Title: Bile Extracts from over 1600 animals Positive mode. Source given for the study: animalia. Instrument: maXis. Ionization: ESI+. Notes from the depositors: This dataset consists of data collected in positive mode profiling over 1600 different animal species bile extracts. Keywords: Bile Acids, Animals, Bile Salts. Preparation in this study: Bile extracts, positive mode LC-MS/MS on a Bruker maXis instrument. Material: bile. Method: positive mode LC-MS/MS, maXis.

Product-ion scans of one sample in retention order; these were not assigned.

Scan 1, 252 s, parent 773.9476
# strong (> 50 %)
462.2652
# medium (10–50 %)
337.2513,463.2687,480.2758,481.2796,498.2868,516.2974
# weak (≤ 10 %)
338.2539,464.2679,482.2792,499.2905,517.3019

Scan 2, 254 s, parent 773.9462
# strong (> 50 %)
462.2657
# medium (10–50 %)
337.2516,463.2699,480.2750,481.2798,498.2867
# weak (≤ 10 %)
338.2555,464.2662,482.2785,499.2909,516.2986,517.3025

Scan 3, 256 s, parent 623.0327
# strong (> 50 %)
540.0056,623.0314
# medium (10–50 %)
331.9552,351.9612,393.9697,413.9759,415.9710,455.9875,475.9933,477.9893,541.0089,558.0152
# weak (≤ 10 %)
269.9373,287.9469,289.9429,291.9398,333.9507,353.9573,373.9632,457.9825,478.9908,559.0192

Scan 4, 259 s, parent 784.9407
# strong (> 50 %)
462.2666,538.2825
# medium (10–50 %)
337.2517,463.2746,464.2604,480.2783,481.2879,498.2914,502.2575,520.2574,521.2678,539.2838,540.2901
# weak (≤ 10 %)
208.0607,319.2488,413.2622,414.2411,499.2316,499.2913,503.2564,516.3052,554.2197

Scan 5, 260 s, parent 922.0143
# strong (> 50 %)
922.0173
# medium (10–50 %)
462.2759,554.2519
# weak (≤ 10 %)
337.2089,338.2469,462.2331,463.2671,480.1762,480.2798,481.2673,498.2692,502.2500,518.2254,520.2357,538.2729,555.2581,560.2670,571.1744,572.2618,677.9872,789.9659,790.0145

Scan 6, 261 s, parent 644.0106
# strong (> 50 %)
554.2462
# medium (10–50 %)
555.2504,556.2377
# weak (≤ 10 %)
199.0189,263.1296,290.1359,350.1274,409.1892,450.3340,470.3140,480.2098,480.2706,502.2509,525.3065,534.1686,536.2403,546.1690,572.2598,573.2508,626.3353,642.3658,644.0048

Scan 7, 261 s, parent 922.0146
# strong (> 50 %)
922.0146
# medium (10–50 %)
462.2601
# weak (≤ 10 %)
208.0563,337.1926,337.2440,462.1938,463.2694,464.2533,480.2780,481.2766,499.2937,520.2846,521.2799,538.2723,554.2455,555.2272,556.2497,560.2042,560.2413,560.2800,561.2568,820.9515

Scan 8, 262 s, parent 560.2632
# strong (> 50 %)
560.2640
# medium (10–50 %)
355.2534,428.2654,524.2370
# weak (≤ 10 %)
126.0263,132.0797,137.0516,147.0893,159.1189,173.1333,208.1229,233.1137,247.1629,337.2464,410.2364,480.2754,518.1786,543.2590,555.2327,558.1840,558.2380,558.3784

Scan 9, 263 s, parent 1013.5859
# strong (> 50 %)
462.2651,480.2774
# medium (10–50 %)
337.2522,463.2686,481.2810,498.2852,520.2677
# weak (≤ 10 %)
319.2374,338.2597,464.2691,480.1882,482.2784,499.2954,516.2933,521.2733

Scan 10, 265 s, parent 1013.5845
# strong (> 50 %)
353.2279,462.2662,480.2770,498.2880
# medium (10–50 %)
337.2535,354.2302,463.2703,464.2728,481.2787,499.2925,516.2982,520.2690
# weak (≤ 10 %)
173.1178,295.2288,355.2583,387.1963,462.1684,482.2860,496.2782,500.2780,518.2539,699.4367

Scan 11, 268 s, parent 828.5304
# strong (> 50 %)
480.2764,498.2869
# medium (10–50 %)
309.2556,337.2507,355.2625,373.2725,481.2788,499.2895
# weak (≤ 10 %)
215.1806,245.1525,310.2598,319.2423,338.2556,356.2651,462.2682,482.2776,500.2849

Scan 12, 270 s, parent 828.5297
# strong (> 50 %)
355.2594,480.2746,498.2870
# medium (10–50 %)
309.2608,310.2641,337.2468,373.2699,462.2617,463.2799,464.2757,481.2748,482.2845,499.2599,499.3054,520.2635,521.2673
# weak (≤ 10 %)
125.0959,215.1849,319.2445,338.2496,356.2800,554.2474

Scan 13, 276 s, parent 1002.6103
# strong (> 50 %)
464.2812
# medium (10–50 %)
465.2842,482.2915
# weak (≤ 10 %)
466.2831,483.2956,500.3006

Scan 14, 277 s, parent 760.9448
# strong (> 50 %)
464.2813,522.2842
# medium (10–50 %)
465.2858,466.2808,482.2930,486.2624,487.2675,504.2750,523.2864
# weak (≤ 10 %)
148.0072,483.2939,505.2744,520.2715,524.2843

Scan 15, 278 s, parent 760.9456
# strong (> 50 %)
464.2810,522.2852
# medium (10–50 %)
465.2840,482.2912,486.2628,500.3052,504.2734,523.2874
# weak (≤ 10 %)
148.0066,339.2662,397.2718,466.2802,483.2984,487.2686,501.3097,505.2737,520.2743,524.2905

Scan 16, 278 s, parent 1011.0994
# strong (> 50 %)
464.2813,500.3025,522.2826
# medium (10–50 %)
465.2853,482.2928,483.2930,501.3112,523.2885,999.6059
# weak (≤ 10 %)
466.2746,480.2716,484.2976,498.2812,502.3074,504.2727,520.2634,524.2828,1000.6109,1001.6050

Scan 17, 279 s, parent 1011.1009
# strong (> 50 %)
464.2805,500.3038,522.2845
# medium (10–50 %)
465.2851,482.2911,483.2912,501.3065,523.2904,524.2859,999.6094
# weak (≤ 10 %)
466.2830,484.2934,502.3061,504.2786,1000.6077,1001.6055

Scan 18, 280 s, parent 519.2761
# strong (> 50 %)
148.0054,464.2796,486.2625
# medium (10–50 %)
339.2679,397.2701,465.2838,466.2817,502.2249,504.2769
# weak (≤ 10 %)
126.0219,201.1634,208.0648,215.1805,229.1941,321.2602,340.2692,354.1736,361.2489,482.2923,487.2625,503.2313,505.2780

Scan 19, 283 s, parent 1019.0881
# strong (> 50 %)
464.2822,522.2862
# medium (10–50 %)
465.2857,482.2868,483.2927,500.3013,501.3060,523.2892
# weak (≤ 10 %)
397.2644,462.2638,466.2835,484.2949,502.3039,504.2755,524.2849,544.2642,999.6022,1000.6100

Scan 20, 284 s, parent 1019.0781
# strong (> 50 %)
464.2835,522.2850
# medium (10–50 %)
465.2856,482.2940,500.3034,523.2898
# weak (≤ 10 %)
462.2635,466.2818,483.2943,484.2980,501.3069,502.3085,504.2731,524.2915,544.2654,999.6041

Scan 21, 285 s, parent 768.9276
# strong (> 50 %)
464.2842
# medium (10–50 %)
465.2892,466.2807,482.2897,522.2860
# weak (≤ 10 %)
321.2558,339.2632,397.2779,483.2956,500.3039,502.2352,504.2701,523.2893,544.2719

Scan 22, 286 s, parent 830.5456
# strong (> 50 %)
464.2829
# medium (10–50 %)
465.2802,482.2930
# weak (≤ 10 %)
201.1697,208.0649,321.2551,328.1530,339.2686,466.2853,500.3089

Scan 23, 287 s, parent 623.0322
# strong (> 50 %)
540.0056,623.0310
# medium (10–50 %)
331.9538,393.9700,413.9754,415.9733,455.9870,475.9936,477.9883,541.0093,558.0173
# weak (≤ 10 %)
269.9327,287.9492,289.9445,333.9492,351.9592,353.9586,373.9635,395.9649,457.9815,478.9837,559.0190

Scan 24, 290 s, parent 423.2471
# strong (> 50 %)
113.0377,139.1145,193.1216,211.1328
# medium (10–50 %)
109.1041,146.9838,147.1187,151.1141,155.1123,173.1180,175.1138,194.1287,212.1318,223.1329,293.2098,321.1396,421.2294
# weak (≤ 10 %)
119.0890,137.0968,140.1170,157.1042,221.0531

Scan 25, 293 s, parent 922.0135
# strong (> 50 %)
922.0151
# medium (10–50 %)
464.2750
# weak (≤ 10 %)
155.0423,184.0767,211.1338,293.1720,309.2133,351.1793,390.2968,399.3271,475.3318,522.2903,523.2919,538.2350,544.2677,555.3306,571.2433,577.2805,578.2764,677.9265,677.9852,789.9816

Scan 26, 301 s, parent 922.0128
# strong (> 50 %)
922.0159
# weak (≤ 10 %)
114.0886,126.0326,281.0865,290.0846,299.1292,421.2252,444.3101,464.2812,470.2773,472.2941,473.2559,523.2377,538.2615,544.2555,545.2914,554.2251,565.3342,580.3080,581.3087,677.9762,789.9493

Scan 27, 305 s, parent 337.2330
# strong (> 50 %)
337.2298
# medium (10–50 %)
119.0854,128.0658,129.0728,133.1039,147.0785,149.1344,157.1046,167.0876,175.1162,181.1002,183.0820,185.0948,203.1363,278.2475,296.2559,299.2036,335.1856
# weak (≤ 10 %)
201.1308,215.1409,263.1735,319.2164

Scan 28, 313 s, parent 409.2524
# strong (> 50 %)
409.2532
# medium (10–50 %)
407.2359
# weak (≤ 10 %)
97.1034,107.0512,137.0322,140.1483,155.1103,157.1034,158.0888,169.1060,199.0607,201.9974,249.1445,251.1505,253.0690,294.2453,319.1072,340.1953,349.1170,358.1783,369.1932,390.3224

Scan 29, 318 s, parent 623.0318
# strong (> 50 %)
540.0060,623.0316
# medium (10–50 %)
331.9523,351.9583,393.9711,413.9730,415.9706,455.9853,475.9922,477.9903,541.0048,558.0163
# weak (≤ 10 %)
269.9344,289.9436,290.9270,329.9522,333.9540,353.9568,411.9810,457.9815,478.9887,559.0211

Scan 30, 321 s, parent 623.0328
# strong (> 50 %)
540.0057,623.0305
# medium (10–50 %)
331.9544,393.9695,413.9753,415.9666,455.9889,475.9939,477.9886,558.0139
# weak (≤ 10 %)
269.9338,287.9448,289.9435,290.9245,333.9431,351.9574,373.9681,395.9635,457.9818,478.9860,541.0090,559.0103

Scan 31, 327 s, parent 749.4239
# strong (> 50 %)
437.1906
# medium (10–50 %)
435.2705,438.1975
# weak (≤ 10 %)
335.2188,357.1985,433.2569,436.2541,436.2908,437.0647,439.2021

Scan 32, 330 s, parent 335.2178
# strong (> 50 %)
335.2158
# weak (≤ 10 %)
107.0473,122.0793,129.0701,135.1190,147.0428,147.0846,147.1047,150.1042,159.0830,169.1032,172.1145,177.1337,181.1013,189.1265,191.1509,195.0874,195.1099,223.0844,245.0889,273.1660,318.2144

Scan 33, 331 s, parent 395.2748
# strong (> 50 %)
395.2747
# medium (10–50 %)
353.2377
# weak (≤ 10 %)
159.0836,197.0850,199.1111,217.0845,229.0769,237.1379,244.0944,246.0956,247.0944,261.1044,287.1095,335.1978,351.1801,351.2081,357.1791,357.2030,365.1632,369.1941,378.2757,393.2584

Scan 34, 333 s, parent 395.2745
# strong (> 50 %)
395.2751
# medium (10–50 %)
353.2252
# weak (≤ 10 %)
119.0921,184.0720,205.1003,229.0688,231.0945,237.1477,247.0863,257.1136,269.1043,273.1013,285.1051,287.1112,333.1801,335.2177,351.1768,353.1226,354.2296,357.2060,369.1891,393.2542

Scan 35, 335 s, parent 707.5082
# strong (> 50 %)
395.2743
# medium (10–50 %)
333.2025,396.2805
# weak (≤ 10 %)
335.2151,397.2832

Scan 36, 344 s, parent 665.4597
# strong (> 50 %)
665.4577
# medium (10–50 %)
335.2137,353.2282,354.2329
# weak (≤ 10 %)
107.0918,191.1053,214.0519,277.2180,293.2021,295.2252,317.2061,333.1960,336.2285,351.2108,353.1525,355.1878,393.2533,507.3272,622.0256,647.4409,648.4160,663.4354

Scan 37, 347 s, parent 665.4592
# strong (> 50 %)
353.2271,355.1815,665.4656
# medium (10–50 %)
333.2005,335.2183,337.1711,338.1808,351.2308,353.1604,354.2334,356.1879,357.1915,663.4297
# weak (≤ 10 %)
184.0812,317.2029,334.2118,335.1494,336.2262,352.2444,359.2056,622.0173,647.4584

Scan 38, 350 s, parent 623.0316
# strong (> 50 %)
540.0048,623.0329
# medium (10–50 %)
289.9397,331.9500,393.9694,413.9737,415.9716,455.9854,475.9954,477.9861,541.0035,558.0164
# weak (≤ 10 %)
274.9304,287.9447,290.9304,329.9502,351.9549,353.9561,395.9676,416.9591,457.9761,478.9909

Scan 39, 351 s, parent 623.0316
# strong (> 50 %)
540.0060,623.0325
# medium (10–50 %)
331.9545,351.9574,393.9700,413.9780,415.9725,455.9845,475.9925,477.9899,541.0075,558.0194
# weak (≤ 10 %)
125.9931,289.9412,291.9382,333.9417,352.9445,373.9540,395.9650,457.9727,478.9702,559.0204

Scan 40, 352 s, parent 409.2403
# strong (> 50 %)
361.2679
# medium (10–50 %)
362.2673,409.2447
# weak (≤ 10 %)
95.0902,137.0956,155.0920,165.1316,204.1455,237.1410,281.1725,283.0439,293.2108,301.2167,312.2892,319.2315,349.2742,351.1819,359.2639,363.2889,407.2399

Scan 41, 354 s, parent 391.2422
# strong (> 50 %)
391.2452
# weak (≤ 10 %)
95.0889,109.1079,118.0236,125.0662,133.0991,139.1178,147.1115,149.0283,159.1240,173.1160,187.1499,200.9780,252.2259,252.2666,277.1450,289.2160,318.2050,353.2180,369.1912,372.2962,389.2473

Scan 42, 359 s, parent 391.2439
# strong (> 50 %)
391.2444
# weak (≤ 10 %)
119.0758,173.0986,175.0717,193.0588,199.1671,215.1675,231.1537,257.0784,262.2586,269.1964,281.1604,310.1775,314.1873,346.2801,349.1545,349.1991,351.2144

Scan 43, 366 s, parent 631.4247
# strong (> 50 %)
335.1888,353.1979
# medium (10–50 %)
317.1792,336.1886,354.2006
# weak (≤ 10 %)
184.0784,333.1920,335.1019,337.1829,339.1755,358.2027,376.2023

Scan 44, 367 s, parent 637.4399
# strong (> 50 %)
341.2036
# medium (10–50 %)
323.1949,342.2052,343.2198
# weak (≤ 10 %)
319.2251,324.1977,339.2038

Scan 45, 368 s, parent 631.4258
# strong (> 50 %)
335.1907,353.1978
# medium (10–50 %)
247.1240,317.1783,336.1950,337.2017,354.1985,355.2130
# weak (≤ 10 %)
248.1308,279.2258,301.1932,319.2224,320.2347,321.2451,333.1712,335.0605,336.1395,337.1136,337.1477,353.1165,355.1498,358.2101

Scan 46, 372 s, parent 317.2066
# strong (> 50 %)
317.2061
# weak (≤ 10 %)
121.1018,151.1090,154.0864,161.1413,169.0947,179.1470,193.0442,212.0513,215.0595,217.0476,218.1857,224.0297,225.0444,229.0757,251.0816,272.1241

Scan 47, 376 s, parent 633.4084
# strong (> 50 %)
339.1880
# medium (10–50 %)
317.2089,337.2032,340.1864,341.2075,351.1844,369.1919
# weak (≤ 10 %)
342.2069,370.1928

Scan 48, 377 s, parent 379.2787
# strong (> 50 %)
379.2791
# medium (10–50 %)
337.1994
# weak (≤ 10 %)
131.0892,149.0871,173.0976,173.1481,205.1278,213.9293,217.0544,270.0825,299.1923,317.2100,319.1692,321.2354,338.1927,339.1788,343.2245,351.1654,355.1918,357.2316,369.1855,377.2209

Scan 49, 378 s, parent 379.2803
# strong (> 50 %)
379.2802
# medium (10–50 %)
337.2153,351.1828,369.1906
# weak (≤ 10 %)
121.0719,147.0835,161.1346,163.1181,167.0252,171.1261,220.1186,278.2708,280.0952,301.2182,317.1946,319.1985,333.1730,339.1884,343.2002,355.2029,360.2108,370.2108

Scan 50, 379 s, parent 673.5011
# strong (> 50 %)
317.2072,379.2795
# medium (10–50 %)
318.2097,380.2829

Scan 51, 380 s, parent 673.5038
# strong (> 50 %)
317.2070,379.2783
# medium (10–50 %)
318.2090,339.1880,375.2468,380.2809
# weak (≤ 10 %)
184.0618,337.2377,349.2400,369.1953,376.2456,377.2668,381.2519,381.2934,399.2475,671.4105

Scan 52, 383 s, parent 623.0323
# strong (> 50 %)
540.0070,623.0320
# medium (10–50 %)
331.9550,393.9671,413.9806,415.9717,455.9869,475.9946,477.9870,558.0158
# weak (≤ 10 %)
125.9958,184.0810,269.9391,287.9510,289.9419,351.9542,353.9584,395.9753,457.9798,478.9839,541.0012,559.0235

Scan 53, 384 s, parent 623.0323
# strong (> 50 %)
540.0047,623.0339
# medium (10–50 %)
393.9699,413.9765,415.9730,455.9858,475.9978,477.9880,541.0057,558.0123
# weak (≤ 10 %)
184.0772,204.9753,269.9401,287.9532,289.9449,290.9269,309.9507,311.9504,331.9547,351.9576,457.9869,559.0206

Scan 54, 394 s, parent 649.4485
# strong (> 50 %)
647.4466,649.4519
# medium (10–50 %)
335.2184,337.2295,629.4237,647.3475
# weak (≤ 10 %)
184.0681,222.0608,275.1993,277.2220,317.2148,319.2217,333.1903,336.2276,341.2011,351.2007,353.2036,377.2478,507.3327,646.4252,646.4651,647.2379

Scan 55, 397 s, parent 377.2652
# strong (> 50 %)
377.2622
# medium (10–50 %)
119.0886,267.1585,335.1972,335.2250,375.2455
# weak (≤ 10 %)
95.0914,107.0869,147.1110,163.1113,165.1297,179.1153,189.1344,191.1794,195.1213,199.1520,221.1803,237.1466,247.2074,261.2290,293.2070,359.2845

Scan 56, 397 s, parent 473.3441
# strong (> 50 %)
473.3442
# weak (≤ 10 %)
107.0921,117.0545,135.1237,146.0585,169.1291,184.0700,240.1015,262.2347,277.2045,397.2892,414.2253

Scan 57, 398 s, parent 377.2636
# strong (> 50 %)
377.2607
# medium (10–50 %)
105.0732,249.1376,267.1573,335.2200
# weak (≤ 10 %)
99.0862,107.0857,109.0683,125.0998,147.1262,151.1058,177.1347,187.1126,209.1546,225.1026,261.2098,265.1661,293.2068,317.2123,319.2298,353.2044,375.2418

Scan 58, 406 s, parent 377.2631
# strong (> 50 %)
377.2632
# medium (10–50 %)
335.2152
# weak (≤ 10 %)
103.0563,136.0705,173.0845,195.0943,216.1593,231.0950,237.1317,237.1530,251.1677,293.1640,309.1824,335.1400,336.2071,337.1908,337.2200,343.2282,361.2836

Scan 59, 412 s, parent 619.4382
# strong (> 50 %)
619.4402
# medium (10–50 %)
455.9907,477.9905,540.0064,558.0136
# weak (≤ 10 %)
274.9321,287.9482,289.9414,290.9333,331.9555,333.9489,351.9544,352.9499,353.9525,393.9701,413.9311,413.9746,415.9717,475.9915,478.9813,520.0049,541.0167

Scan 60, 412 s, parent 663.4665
# strong (> 50 %)
663.4706
# medium (10–50 %)
184.0752,377.2684
# weak (≤ 10 %)
181.1333,195.1042,209.1110,250.1216,251.1077,251.1450,260.0673,263.1267,281.1296,291.1892,293.2145,311.1604,335.2216,337.2561,363.1628,369.1690,369.2009,378.2676,661.4067

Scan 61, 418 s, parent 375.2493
# strong (> 50 %)
375.2487
# medium (10–50 %)
333.2007,335.2179
# weak (≤ 10 %)
121.0591,133.0875,156.9845,189.1092,191.0153,255.2426,261.1197,271.1860,278.2808,317.1331,317.1821,317.2053,334.2035,335.1869,352.1920,373.2239

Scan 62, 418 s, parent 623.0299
# strong (> 50 %)
540.0051,623.0332
# medium (10–50 %)
331.9524,351.9581,393.9683,413.9781,415.9740,455.9845,475.9906,477.9861,541.0024,558.0187
# weak (≤ 10 %)
269.9342,287.9502,289.9362,290.9247,292.9271,311.9497,371.9663,395.9630,457.9813,478.9828

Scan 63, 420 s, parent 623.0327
# strong (> 50 %)
540.0059,623.0334
# medium (10–50 %)
393.9715,413.9727,415.9708,455.9846,475.9926,477.9901,558.0181
# weak (≤ 10 %)
287.9483,289.9489,291.9390,329.9520,331.9536,351.9607,352.9434,353.9546,457.9821,478.9846,540.9826,541.0133,557.9374
